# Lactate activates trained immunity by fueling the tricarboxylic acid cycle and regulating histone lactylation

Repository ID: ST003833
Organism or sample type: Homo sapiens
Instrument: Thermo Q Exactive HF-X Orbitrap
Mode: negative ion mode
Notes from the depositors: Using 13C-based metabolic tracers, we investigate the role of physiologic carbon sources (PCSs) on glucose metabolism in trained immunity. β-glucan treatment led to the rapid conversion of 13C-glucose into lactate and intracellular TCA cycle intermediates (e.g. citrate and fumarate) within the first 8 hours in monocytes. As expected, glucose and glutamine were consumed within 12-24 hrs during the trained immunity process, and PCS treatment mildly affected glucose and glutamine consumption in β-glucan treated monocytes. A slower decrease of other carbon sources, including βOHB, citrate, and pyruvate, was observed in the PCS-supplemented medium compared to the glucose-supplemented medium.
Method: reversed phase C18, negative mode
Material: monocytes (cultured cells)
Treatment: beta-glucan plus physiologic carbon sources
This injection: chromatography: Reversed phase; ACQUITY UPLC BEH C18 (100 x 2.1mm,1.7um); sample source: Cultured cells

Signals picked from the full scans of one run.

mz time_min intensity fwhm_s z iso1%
138.988 7.33 4.5e4 183 - -
137.992 7.33 1.2e4 130 - -
140.986 7.33 9.1e3 4 - -
146.966 7.34 1.1e5 5 - -
92.928 7.34 2.0e4 108 - -
394.918 7.34 9.3e3 17 - -
97.030 7.34 8.2e3 55 - -
101.981 7.34 8.0e3 35 - -
129.976 7.34 6.9e4 6 - -
326.931 7.34 1.5e4 20 - -
258.943 7.36 2.9e4 20 - -
288.128 7.36 9.4e3 4 - -
172.958 7.36 9.9e4 53 - -
288.953 7.36 1.8e4 49 - -
344.155 7.36 8.5e3 3 - -
96.960 7.37 5.2e4 14 - -
104.954 7.37 3.3e4 21 - -
425.175 7.37 2.4e4 8 1 27
452.193 7.37 1.9e4 5 1 30
311.187 7.37 1.2e4 3 - -
395.245 7.37 1.1e4 19 - -
246.154 7.37 1.1e4 3 - -
443.185 7.37 9.0e3 5 - -
146.966 7.38 9.8e4 9 - -
145.051 7.40 3.1e4 11 - -
148.044 7.40 9.0e3 47 - -
244.102 7.41 8.0e4 4 1 11
275.166 7.41 7.5e3 6 - -
356.172 7.43 1.9e5 5 1 17
73.295 7.43 1.6e5 5 - -
220.147 7.43 1.6e5 4 - -
609.344 7.43 9.0e4 4 1 39
351.135 7.43 8.7e4 5 1 18
73.296 7.43 4.6e4 5 - -
73.546 7.43 3.1e4 5 - -
192.116 7.43 2.3e4 3 - -
377.159 7.43 2.2e4 5 - -
393.101 7.43 1.9e4 5 - -
407.170 7.43 1.8e4 6 - -
461.089 7.43 1.5e4 5 - -
237.113 7.43 1.4e4 6 - -
419.049 7.43 1.3e4 5 - -
155.108 7.43 1.1e4 3 - -
207.103 7.43 1.1e4 12 - -
491.122 7.43 1.1e4 5 - -
315.158 7.43 1.1e4 6 - -
99.926 7.43 9.7e3 24 - -
73.547 7.43 8.6e3 3 - -
339.179 7.43 8.2e3 4 - -
383.073 7.43 7.5e3 3 - -
429.151 7.45 1.1e5 5 1 18
124.041 7.45 5.7e4 142 - -
309.171 7.45 3.0e4 8 1 23
383.146 7.45 2.6e4 5 - -
497.139 7.45 2.5e4 6 - -
419.123 7.45 1.6e4 6 - -
423.135 7.45 7.9e3 5 - -
421.046 7.45 7.8e3 4 - -
177.093 7.45 7.8e3 7 - -
353.234 7.46 1.0e5 5 1 20
193.087 7.46 7.8e4 4 1 10
211.134 7.46 4.3e4 5 - -
451.133 7.46 2.0e4 6 - -
167.145 7.46 1.3e4 4 - -
260.079 7.46 1.2e4 3 - -
529.076 7.46 1.1e4 6 - -
293.153 7.46 1.0e4 3 - -
565.127 7.46 1.0e4 5 - -
519.121 7.46 9.0e3 6 - -
309.208 7.47 1.4e4 4 - -
122.025 7.48 7.7e4 139 1 10
241.145 7.48 1.7e4 6 - -
140.986 7.49 1.0e4 4 - -
195.103 7.49 9.5e3 4 - -
195.140 7.50 6.1e4 4 1 15
279.161 7.50 2.5e4 3 - -
317.176 7.51 1.0e4 22 - -
397.221 7.51 8.3e3 3 - -
123.012 7.53 1.8e4 52 - -
245.119 7.53 1.0e4 4 - -
418.114 7.53 9.2e3 3 - -
126.905 7.54 6.6e4 67 - -
498.290 7.54 6.0e4 3 1 28
426.146 7.54 3.9e4 4 1 19
416.117 7.54 2.0e4 4 - -
120.977 7.54 1.1e4 73 - -
134.048 7.55 5.5e4 176 - -
347.173 7.55 9.5e3 5 - -
92.928 7.56 1.9e4 53 - -
405.265 7.56 1.6e4 3 - -
311.151 7.56 7.7e3 14 - -
768.434 7.58 1.2e4 5 2 68
343.171 7.58 9.2e3 3 - -
662.334 7.59 1.1e4 5 - -
172.958 7.60 1.1e5 12 - -
319.192 7.60 7.1e4 6 1 21
350.144 7.60 1.7e4 3 - -
419.207 7.60 1.1e4 7 - -
140.986 7.60 8.6e3 6 - -
412.199 7.60 8.2e3 10 - -
309.171 7.61 1.6e5 3 1 16
574.281 7.61 3.4e4 10 1 33
145.051 7.61 3.3e4 12 - -
300.128 7.61 3.2e4 4 - -
223.134 7.61 2.0e4 4 - -
387.195 7.61 1.9e4 5 1 34
414.214 7.61 1.7e4 5 - -
295.192 7.61 1.7e4 4 - -
261.150 7.61 1.6e4 6 - -
437.219 7.61 1.6e4 10 - -
295.184 7.61 1.5e4 7 - -
454.209 7.61 1.4e4 9 - -
283.192 7.61 1.3e4 11 - -
394.264 7.61 7.9e3 8 - -
427.190 7.62 1.7e4 9 1 35
420.251 7.63 6.3e4 4 1 27
437.241 7.63 1.8e4 4 - -
368.155 7.63 1.3e4 4 - -
410.222 7.63 1.2e4 3 - -
180.067 7.63 8.3e3 7 - -
371.187 7.63 7.4e3 15 - -
325.203 7.63 5.1e4 4 1 20
374.246 7.63 3.8e4 4 1 21
496.275 7.63 1.7e4 4 1 30
258.117 7.63 1.2e4 2 - -
278.144 7.65 8.4e3 4 - -
349.203 7.66 7.2e4 8 1 24
373.203 7.66 4.5e4 7 1 21
301.122 7.66 4.2e4 4 1 17
297.048 7.66 3.2e4 4 - -
451.271 7.66 2.2e4 4 - -
285.208 7.66 1.6e4 7 - -
407.281 7.66 1.2e4 4 - -
382.224 7.66 1.0e4 5 - -
399.186 7.66 7.5e3 5 - -
355.188 7.67 1.4e5 5 1 17
292.192 7.67 7.0e4 5 1 20
453.287 7.67 3.3e4 4 1 22
84.551 7.67 2.4e4 5 - -
498.290 7.67 2.3e4 3 - -
586.377 7.67 2.2e4 5 1 39
365.198 7.67 1.6e4 6 - -
343.213 7.67 1.2e4 6 - -
240.161 7.67 1.2e4 4 - -
406.185 7.67 1.0e4 4 - -
82.044 7.67 7.5e3 3 - -
267.161 7.68 9.5e3 6 - -
470.223 7.68 9.5e3 5 - -
319.156 7.68 8.9e3 7 - -
215.166 7.69 4.0e4 5 - -
117.020 7.69 2.7e4 277 - -
201.150 7.69 2.4e4 4 - -
225.150 7.69 8.9e3 3 - -
392.217 7.69 8.3e3 12 - -
223.029 7.70 1.1e5 3 - -
240.060 7.70 4.2e4 3 - -
270.208 7.70 2.7e4 4 - -
224.028 7.70 1.5e4 3 - -
516.237 7.70 1.5e4 8 - -
220.147 7.70 1.1e4 6 - -
225.026 7.70 8.9e3 3 - -
394.233 7.70 8.1e3 7 - -
379.241 7.70 8.1e3 10 - -
572.265 7.71 3.6e4 19 1 32
257.176 7.71 2.7e4 5 1 14
367.213 7.71 2.5e4 7 1 20
249.150 7.71 1.5e4 5 - -
648.299 7.73 7.7e3 2 - -
116.072 7.74 4.7e4 181 - -
281.137 7.74 2.4e4 4 - -
389.198 7.74 1.8e4 5 - -
416.212 7.74 1.1e4 5 - -
267.114 7.74 1.1e4 4 - -
554.254 7.74 7.6e3 13 - -
282.117 7.74 8.2e4 4 1 13
273.150 7.74 2.0e4 4 - -
667.276 7.74 1.3e4 6 1 39
329.234 7.75 4.0e4 4 1 22
102.020 7.75 1.4e4 202 - -
259.192 7.75 1.2e4 3 - -
309.208 7.76 4.3e4 8 - -
321.078 7.76 1.1e4 6 - -
351.182 7.76 9.4e3 4 - -
314.144 7.76 8.2e3 2 - -
157.124 7.77 3.4e4 4 - -
355.250 7.77 3.0e4 10 1 27
261.150 7.77 2.6e4 5 - -
440.230 7.77 2.0e4 13 - -
389.211 7.77 1.3e4 7 - -
438.214 7.77 1.2e4 12 - -
660.318 7.77 9.5e3 16 - -
243.139 7.77 8.1e3 4 - -
397.261 7.77 7.9e3 11 - -
343.250 7.78 6.9e4 4 1 18
378.238 7.78 6.7e4 12 - -
421.222 7.78 1.6e4 6 - -
413.211 7.78 9.6e3 6 - -
489.209 7.78 8.5e3 5 - -
191.108 7.79 2.2e4 4 - -
416.230 7.79 2.1e4 6 - -
307.192 7.79 1.2e4 5 - -
311.223 7.80 6.5e4 7 - -
297.048 7.80 1.3e4 4 - -
293.213 7.80 1.1e4 7 - -
331.192 7.80 8.6e3 11 - -
237.150 7.81 3.8e4 4 1 15
295.192 7.81 2.5e4 8 - -
539.263 7.81 7.9e3 16 - -
297.208 7.82 8.1e3 16 - -
201.150 7.83 1.4e4 5 - -
200.013 7.84 1.4e5 3 1 8
335.224 7.84 3.2e4 4 1 21
271.192 7.84 2.7e4 4 - -
331.250 7.85 1.4e4 3 - -
480.207 7.85 8.8e3 6 - -
425.104 7.86 5.4e4 4 1 34
199.134 7.86 5.1e4 4 1 16
277.145 7.86 3.4e4 4 1 20
387.195 7.86 1.6e4 10 - -
824.974 7.86 7.8e3 3 2 73
354.193 7.87 9.5e3 3 - -
570.249 7.87 7.8e3 24 - -
253.181 7.88 1.1e4 6 - -
394.918 7.88 8.5e3 15 - -
279.161 7.88 7.8e3 9 - -
239.166 7.90 1.2e4 5 - -
287.166 7.90 1.8e4 5 - -
283.192 7.90 1.5e4 4 - -
152.007 7.91 8.1e3 55 - -
287.223 7.92 2.6e4 4 1 18
321.208 7.92 1.3e4 11 - -
194.083 7.92 1.0e4 5 - -
357.208 7.93 3.6e4 10 1 25
282.117 7.93 2.8e4 4 - -
128.573 7.93 1.8e4 3 - -
604.255 7.93 1.4e4 3 - -
672.244 7.93 1.1e4 3 - -
357.265 7.93 1.0e4 7 - -
536.267 7.93 8.2e3 3 - -
582.274 7.94 5.8e4 4 1 27
650.262 7.94 2.0e4 3 1 29
572.245 7.94 1.1e4 3 - -
210.078 7.94 1.0e4 7 - -
272.169 7.94 9.1e3 7 - -
187.862 7.94 7.7e3 25 - -
212.970 7.94 7.5e3 30 - -
200.990 7.95 2.4e4 68 - -
258.117 7.95 1.3e4 3 - -
380.253 7.95 1.3e4 13 - -
232.980 7.95 9.1e3 54 - -
235.084 7.96 1.3e4 4 - -
371.173 7.96 1.2e4 3 - -
409.180 7.96 1.0e4 8 - -
436.198 7.96 8.4e3 15 - -
456.225 7.96 8.0e3 6 - -
334.211 7.96 7.8e3 4 - -
379.278 7.97 8.8e3 11 - -
155.002 7.97 8.0e3 62 - -
347.200 7.98 7.5e4 5 1 21
305.176 7.98 2.6e4 3 1 18
439.234 7.98 1.3e4 4 - -
429.206 7.98 1.1e4 4 - -
140.987 7.98 1.0e4 21 - -
259.171 7.98 9.5e3 4 - -
249.150 7.98 9.4e4 4 1 13
379.211 7.98 4.0e4 4 1 20
168.964 7.98 1.9e4 52 - -
303.161 7.98 1.3e4 4 - -
301.122 7.98 1.0e4 4 - -
424.238 7.98 9.4e3 36 - -
419.207 7.98 9.0e3 15 - -
379.250 8.00 5.1e4 15 - -
247.134 8.00 2.1e4 9 - -
596.322 8.00 1.5e4 11 1 45
355.231 8.00 1.3e4 4 - -
77.807 8.00 9.6e3 4 - -
205.160 8.00 8.5e3 3 - -
317.138 8.00 8.0e3 3 - -
154.948 8.01 5.4e4 54 - -
447.198 8.01 1.6e4 4 - -
651.281 8.01 1.1e4 6 - -
277.145 8.01 1.8e4 3 - -
508.269 8.01 1.3e4 7 - -
459.204 8.01 1.2e4 3 - -
335.224 8.02 9.5e4 7 - -
397.225 8.02 1.2e4 6 - -
172.958 8.03 1.5e5 55 - -
258.916 8.03 1.0e4 87 - -
379.280 8.03 8.5e3 4 - -
299.027 8.03 7.5e3 3 - -
243.197 8.04 3.8e4 6 - -
303.182 8.04 7.8e3 5 - -
153.004 8.05 3.0e4 58 - -
218.964 8.05 2.0e4 48 - -
362.942 8.05 7.3e3 60 - -
146.966 8.06 7.5e4 42 - -
94.925 8.06 1.4e4 34 - -
338.144 8.07 3.8e4 4 - -
283.111 8.07 2.5e4 3 - -
411.195 8.07 2.4e4 10 - -
277.181 8.07 1.5e4 5 - -
516.238 8.07 1.4e4 4 - -
385.189 8.07 1.3e4 5 - -
174.002 8.07 1.2e4 50 - -
377.195 8.07 9.4e3 6 - -
170.871 8.07 7.5e3 61 - -
447.135 8.08 1.7e4 4 - -
140.986 8.08 7.6e3 5 - -
186.974 8.09 1.1e5 59 - -
345.185 8.09 7.5e3 6 - -
173.958 8.10 1.7e4 52 - -
239.166 8.10 1.7e4 4 - -
397.219 8.10 8.5e3 23 - -
404.266 8.11 1.4e4 3 - -
179.108 8.12 2.1e4 4 - -
187.974 8.13 1.2e4 53 - -
313.239 8.14 4.3e4 4 1 19
430.228 8.14 3.4e4 7 1 18
355.193 8.14 8.5e3 4 - -
351.218 8.14 8.8e4 10 1 21
311.213 8.14 1.5e4 8 - -
643.500 8.14 1.1e4 14 - -
379.211 8.15 1.2e5 8 1 18
347.200 8.15 7.9e4 7 1 17
249.150 8.15 4.4e4 5 1 16
333.208 8.15 3.8e4 14 1 22
369.182 8.15 1.7e4 8 - -
311.234 8.15 1.4e4 5 - -
311.211 8.15 7.9e3 6 - -
447.198 8.17 4.4e4 7 - -
284.133 8.17 1.3e4 5 - -
469.180 8.17 9.9e3 8 - -
330.016 8.17 1.3e5 4 1 15
381.266 8.17 1.7e4 12 - -
194.083 8.18 1.3e5 3 1 10
349.203 8.18 5.6e4 4 1 19
263.166 8.18 1.7e4 4 - -
414.214 8.18 8.2e3 8 - -
188.971 8.18 8.0e3 54 - -
197.964 8.18 7.8e3 35 - -
387.195 8.19 3.5e4 5 1 21
241.181 8.19 3.0e4 5 1 17
397.225 8.19 2.8e4 5 - -
259.192 8.19 1.5e4 4 - -
515.185 8.19 1.3e4 15 - -
115.021 8.21 1.4e4 59 - -
327.218 8.22 8.3e4 6 1 19
283.153 8.22 5.7e4 3 - -
377.195 8.22 3.1e4 7 1 30
323.223 8.22 2.7e4 4 1 25
345.185 8.22 2.7e4 3 - -
407.248 8.22 1.9e4 39 - -
283.192 8.22 1.8e4 5 - -
300.143 8.22 1.8e4 3 - -
291.197 8.22 1.5e4 6 - -
337.119 8.22 1.3e4 2 - -
547.440 8.22 1.3e4 3 - -
77.303 8.22 1.1e4 6 - -
445.183 8.22 1.1e4 7 - -
347.182 8.22 1.1e4 7 - -
351.141 8.22 9.5e3 3 - -
395.206 8.22 8.9e3 5 - -
244.138 8.23 9.5e3 3 - -
315.137 8.23 8.3e3 3 - -
397.218 8.24 9.2e3 5 - -
332.272 8.24 8.5e3 6 - -
459.203 8.25 4.6e4 4 1 25
449.174 8.25 2.2e4 4 1 28
305.176 8.25 2.0e4 4 - -
371.200 8.25 1.9e4 6 1 29
660.318 8.25 1.5e4 10 - -
390.241 8.25 1.1e4 3 - -
140.986 8.25 8.3e3 11 - -
341.153 8.25 7.7e3 4 - -
195.140 8.26 1.4e4 4 - -
285.208 8.27 4.7e4 3 1 18
89.005 8.27 8.2e3 34 - -
588.296 8.27 7.6e3 10 - -
279.197 8.28 2.9e4 4 - -
209.119 8.28 2.7e4 4 - -
571.442 8.28 1.4e4 3 - -
307.153 8.29 4.4e4 4 - -
267.114 8.29 3.6e4 4 - -
324.144 8.29 1.4e4 3 - -
287.223 8.29 8.6e3 5 - -
110.976 8.30 1.7e5 48 - -
277.181 8.30 5.0e4 4 1 20
291.161 8.30 3.9e4 13 1 19
301.182 8.30 3.6e4 4 1 18
77.807 8.30 3.0e4 7 - -
395.245 8.30 2.9e4 3 1 26
277.145 8.30 2.9e4 4 - -
500.242 8.30 2.3e4 9 1 41
265.181 8.30 2.0e4 4 - -
213.150 8.30 1.8e4 4 - -
227.166 8.30 1.3e4 11 - -
448.202 8.30 1.0e4 6 - -
225.150 8.30 8.4e3 9 - -
377.259 8.30 7.9e3 12 - -
355.193 8.30 7.4e3 3 - -
